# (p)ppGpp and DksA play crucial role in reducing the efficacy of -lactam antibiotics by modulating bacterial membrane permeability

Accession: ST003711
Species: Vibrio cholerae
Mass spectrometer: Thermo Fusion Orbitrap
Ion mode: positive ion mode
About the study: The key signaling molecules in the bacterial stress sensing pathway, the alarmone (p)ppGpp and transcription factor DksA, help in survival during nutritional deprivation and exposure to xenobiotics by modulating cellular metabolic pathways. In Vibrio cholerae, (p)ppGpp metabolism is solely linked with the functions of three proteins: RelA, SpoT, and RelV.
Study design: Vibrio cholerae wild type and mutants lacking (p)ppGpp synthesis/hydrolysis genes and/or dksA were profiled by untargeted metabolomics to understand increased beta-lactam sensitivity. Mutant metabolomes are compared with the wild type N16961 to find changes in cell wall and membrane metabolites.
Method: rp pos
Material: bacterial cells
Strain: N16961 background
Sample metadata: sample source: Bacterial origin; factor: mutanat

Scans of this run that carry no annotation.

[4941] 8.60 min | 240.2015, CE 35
DOMINANT (over 50%): 240.2023 | MAJOR (20 to 50%): 107.1148 / 125.9874 / 192.0220

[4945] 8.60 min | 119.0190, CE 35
DOMINANT (over 50%): 50.0272 / 69.0702 / 72.9370 / 91.0550

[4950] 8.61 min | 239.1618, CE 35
DOMINANT (over 50%): 239.1625 | MAJOR (20 to 50%): 81.0701 / 127.0758 | MINOR (5 to 20%): 93.9643 / 108.8494 / 108.9682 / 134.9879 / 143.9840

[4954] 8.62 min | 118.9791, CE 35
DOMINANT (over 50%): 51.8413 / 69.0656 / 70.5712 / 72.0447 / 72.1437 / 74.2402

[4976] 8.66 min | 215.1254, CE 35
DOMINANT (over 50%): 215.1262 | MINOR (5 to 20%): 55.0544 / 57.0701 / 67.0546 / 109.1014 / 201.0809

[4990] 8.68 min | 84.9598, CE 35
DOMINANT (over 50%): 56.1112 / 66.7185 / 71.8517 / 75.2837 / 81.1620 / 82.5695

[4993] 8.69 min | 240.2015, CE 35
DOMINANT (over 50%): 66.6450 / 90.7278 / 240.2028 | MAJOR (20 to 50%): 52.2909 / 54.2506 / 61.6872 / 67.2922 / 81.9582 / 85.3027 / 117.2805 / 121.7258

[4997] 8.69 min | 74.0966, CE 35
DOMINANT (over 50%): 74.0968 | MINOR (5 to 20%): 56.7724 / 60.3049

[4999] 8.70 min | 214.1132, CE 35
DOMINANT (over 50%): 214.1139 | MINOR (5 to 20%): 95.0494 | TRACE (up to 5%): 53.7108 / 89.5974 / 130.1984 / 188.4955

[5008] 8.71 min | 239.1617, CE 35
DOMINANT (over 50%): 239.1627 | MAJOR (20 to 50%): 55.8987 / 60.9395 / 73.0468 / 75.0757 / 119.0862 / 123.0445

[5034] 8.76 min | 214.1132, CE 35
DOMINANT (over 50%): 214.1140 | MINOR (5 to 20%): 65.0708 / 94.8810 / 95.0493 / 103.9480 / 119.9484 / 149.0040 / 166.1536

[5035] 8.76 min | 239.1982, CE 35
DOMINANT (over 50%): 239.1992 | MINOR (5 to 20%): 95.0860 / 123.0443 / 159.9639 / 193.1222

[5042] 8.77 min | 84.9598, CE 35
DOMINANT (over 50%): 56.1454 / 58.6531 / 59.9342 / 60.3462 / 69.6886 / 78.4130 / 80.1960 / 81.4516

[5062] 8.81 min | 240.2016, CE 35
DOMINANT (over 50%): 240.2026 | MAJOR (20 to 50%): 60.9244 / 80.9481 / 99.8779

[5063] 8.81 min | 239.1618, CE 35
DOMINANT (over 50%): 123.0445 / 239.1622 | MAJOR (20 to 50%): 79.0545 / 81.0701 | MINOR (5 to 20%): 54.9832

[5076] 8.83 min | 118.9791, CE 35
DOMINANT (over 50%): 50.1244 / 52.6823 / 53.9832 / 72.2860 / 90.5648

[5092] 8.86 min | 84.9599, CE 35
DOMINANT (over 50%): 78.0569 / 80.2649

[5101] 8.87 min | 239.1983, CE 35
DOMINANT (over 50%): 239.1990 | MINOR (5 to 20%): 83.9672 / 123.0446 / 151.0759

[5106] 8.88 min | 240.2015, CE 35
DOMINANT (over 50%): 56.9499 / 94.0382 / 142.1500 / 240.2021

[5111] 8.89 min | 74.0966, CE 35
DOMINANT (over 50%): 74.0969 | MINOR (5 to 20%): 66.5935

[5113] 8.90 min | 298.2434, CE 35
DOMINANT (over 50%): 298.2446 | MINOR (5 to 20%): 118.0066 / 185.8393 / 261.7336 / 288.7098

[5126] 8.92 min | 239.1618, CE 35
DOMINANT (over 50%): 239.1629 | MINOR (5 to 20%): 53.9566 / 55.0089 / 57.0852 / 73.0470 / 88.8899 / 109.1012 / 123.0445 / 205.7708

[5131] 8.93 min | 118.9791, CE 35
DOMINANT (over 50%): 72.0809 | MAJOR (20 to 50%): 51.8066 / 53.4656 / 70.2149 / 82.9511 / 107.1650

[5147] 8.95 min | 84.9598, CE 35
DOMINANT (over 50%): 63.0187 / 70.1777 / 73.3387 / 76.4200

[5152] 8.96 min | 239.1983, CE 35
DOMINANT (over 50%): 239.1991 | MINOR (5 to 20%): 90.1132 / 92.0645 / 113.1405 / 123.0445 / 155.8986 / 160.8968

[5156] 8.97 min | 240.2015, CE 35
DOMINANT (over 50%): 153.0341 / 174.1862 / 240.2019 | MAJOR (20 to 50%): 61.0848 / 70.0558 / 73.0286

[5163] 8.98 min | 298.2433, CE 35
DOMINANT (over 50%): 298.2445 | MINOR (5 to 20%): 161.9400 | TRACE (up to 5%): 122.9530 / 203.0063

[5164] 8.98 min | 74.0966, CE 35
DOMINANT (over 50%): 74.0969 | MINOR (5 to 20%): 64.6820

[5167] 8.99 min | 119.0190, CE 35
DOMINANT (over 50%): 50.8970 / 56.9424 / 72.0810 / 101.0283

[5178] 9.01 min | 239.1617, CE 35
DOMINANT (over 50%): 239.1627 | MINOR (5 to 20%): 71.9666 / 81.0701 / 89.1134 / 95.0856 / 105.0337 / 109.0652 / 121.0378

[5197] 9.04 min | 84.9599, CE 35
DOMINANT (over 50%): 51.5264 / 72.8711 / 73.7748

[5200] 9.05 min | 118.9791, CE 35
DOMINANT (over 50%): 51.8068 / 54.8725 / 55.8435 / 82.3723 / 101.4198 / 110.5070

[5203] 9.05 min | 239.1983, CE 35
DOMINANT (over 50%): 239.1990 | MINOR (5 to 20%): 58.9721 / 59.0492 / 64.0400 / 105.0340 / 123.0811 / 145.1396 / 147.0806 / 217.2774

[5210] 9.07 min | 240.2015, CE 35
DOMINANT (over 50%): 131.0858 / 240.2030 | MAJOR (20 to 50%): 58.0728 / 73.0239

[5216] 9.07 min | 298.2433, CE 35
DOMINANT (over 50%): 298.2444 | TRACE (up to 5%): 57.9083 / 121.1417 / 236.7795

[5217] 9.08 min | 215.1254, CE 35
DOMINANT (over 50%): 215.1260 | MINOR (5 to 20%): 55.0545 / 81.0701 / 95.0858 / 109.1012 | TRACE (up to 5%): 78.0102 / 84.0797 / 87.1018

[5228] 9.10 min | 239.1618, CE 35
DOMINANT (over 50%): 239.1624 | MINOR (5 to 20%): 53.0267 / 56.8907 / 58.0011 / 72.8771 / 92.1099 / 103.9364 / 123.0445

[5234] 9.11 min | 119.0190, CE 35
DOMINANT (over 50%): 51.7920 / 54.4504 / 58.1418 / 61.0607 / 64.6599

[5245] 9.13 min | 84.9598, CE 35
DOMINANT (over 50%): 50.4403 / 56.1542 / 56.5381 / 58.0156 / 58.5191 / 59.0169 / 69.6441 / 76.1880

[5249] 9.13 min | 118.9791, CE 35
DOMINANT (over 50%): 53.9180 / 53.9727 / 63.2187 / 65.1538 / 66.6644 / 72.0810 / 74.4318 / 75.6441 / 80.2480 / 85.6309 / 92.2086 / 108.2611

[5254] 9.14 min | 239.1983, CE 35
DOMINANT (over 50%): 239.1989 | MINOR (5 to 20%): 71.0002 / 103.9960 / 127.8899 / 139.0313 / 168.8282

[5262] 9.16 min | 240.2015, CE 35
DOMINANT (over 50%): 240.2019 | MAJOR (20 to 50%): 55.0544 / 72.9459 / 84.0574

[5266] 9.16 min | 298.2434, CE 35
DOMINANT (over 50%): 298.2444 | MINOR (5 to 20%): 53.9105 / 72.8990 / 132.1667 / 150.8341

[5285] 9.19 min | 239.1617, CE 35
DOMINANT (over 50%): 239.1624 | MINOR (5 to 20%): 58.0387 / 77.9811 / 80.9482 / 131.0935 / 140.1572 / 236.2056

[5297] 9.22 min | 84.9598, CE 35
DOMINANT (over 50%): 57.7067 / 62.2331 / 66.5177 / 66.7357 / 72.0459 / 72.7690 / 72.9609

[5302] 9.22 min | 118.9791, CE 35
DOMINANT (over 50%): 52.2887 / 65.6229 / 69.0065 / 80.1038 / 91.9360 / 98.4555 / 103.5921

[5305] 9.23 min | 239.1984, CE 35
DOMINANT (over 50%): 239.1990 | MINOR (5 to 20%): 57.9424 / 57.9537 / 72.0445 / 86.9135 / 95.0858 / 109.1014 / 112.0690 / 119.0864 / 121.1018 / 161.0148 / 205.2001 / 219.1834

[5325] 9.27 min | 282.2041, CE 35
DOMINANT (over 50%): 250.1787 | MAJOR (20 to 50%): 282.2053

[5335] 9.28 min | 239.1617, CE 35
DOMINANT (over 50%): 239.1629 | MAJOR (20 to 50%): 151.1115 / 193.1591 / 221.1546 | MINOR (5 to 20%): 61.9393 / 75.1027 / 109.1013 / 137.0601 / 183.8248 / 202.1661 / 223.1022

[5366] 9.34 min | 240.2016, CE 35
DOMINANT (over 50%): 67.0544 / 81.0702 / 95.0858 / 194.1630 / 240.2023 | MAJOR (20 to 50%): 53.8955

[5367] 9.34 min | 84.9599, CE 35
DOMINANT (over 50%): 67.3940 / 81.9964

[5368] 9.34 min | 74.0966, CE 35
DOMINANT (over 50%): 74.0968 | MINOR (5 to 20%): 56.0580 / 56.1831 / 58.4591 / 58.4689

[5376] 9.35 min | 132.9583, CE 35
DOMINANT (over 50%): 68.9825 / 86.9932 / 105.0037 | MAJOR (20 to 50%): 73.0650 / 119.0196 | MINOR (5 to 20%): 50.0208 / 101.0088 / 105.1036 / 105.1150 / 109.0471 / 119.0235 / 123.0140 / 127.0335

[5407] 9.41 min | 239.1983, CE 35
DOMINANT (over 50%): 239.1991 | MINOR (5 to 20%): 57.9050 / 67.8835 / 69.0702 / 81.0700 / 102.9594 / 129.0921 / 136.8558 / 159.0989

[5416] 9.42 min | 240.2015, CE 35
DOMINANT (over 50%): 240.2024 | MAJOR (20 to 50%): 59.9445 / 90.0023 / 117.0104 / 169.1847

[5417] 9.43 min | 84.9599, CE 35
DOMINANT (over 50%): 59.7122 / 64.3121 / 67.6936

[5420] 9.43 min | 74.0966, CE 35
DOMINANT (over 50%): 74.0968 | MINOR (5 to 20%): 52.6146 / 58.4934 / 63.7442 / 65.1177 / 72.3085

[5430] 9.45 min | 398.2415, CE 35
DOMINANT (over 50%): 398.2429

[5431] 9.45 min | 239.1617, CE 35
DOMINANT (over 50%): 239.1627 | MINOR (5 to 20%): 123.0445

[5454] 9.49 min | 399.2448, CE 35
DOMINANT (over 50%): 399.2463 | TRACE (up to 5%): 72.9035 / 82.9198 / 111.9277

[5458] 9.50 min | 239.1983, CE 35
DOMINANT (over 50%): 239.1989 | MINOR (5 to 20%): 67.0545 / 95.0861 / 109.1018 / 139.9154 / 156.9560 / 193.1592 / 202.1459

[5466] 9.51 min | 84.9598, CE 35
DOMINANT (over 50%): 51.6196 / 69.4741 / 74.9786 / 78.4762 / 82.2508

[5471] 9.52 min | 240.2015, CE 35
DOMINANT (over 50%): 102.0767 / 120.8496 / 124.0478 / 129.1225 / 240.2021
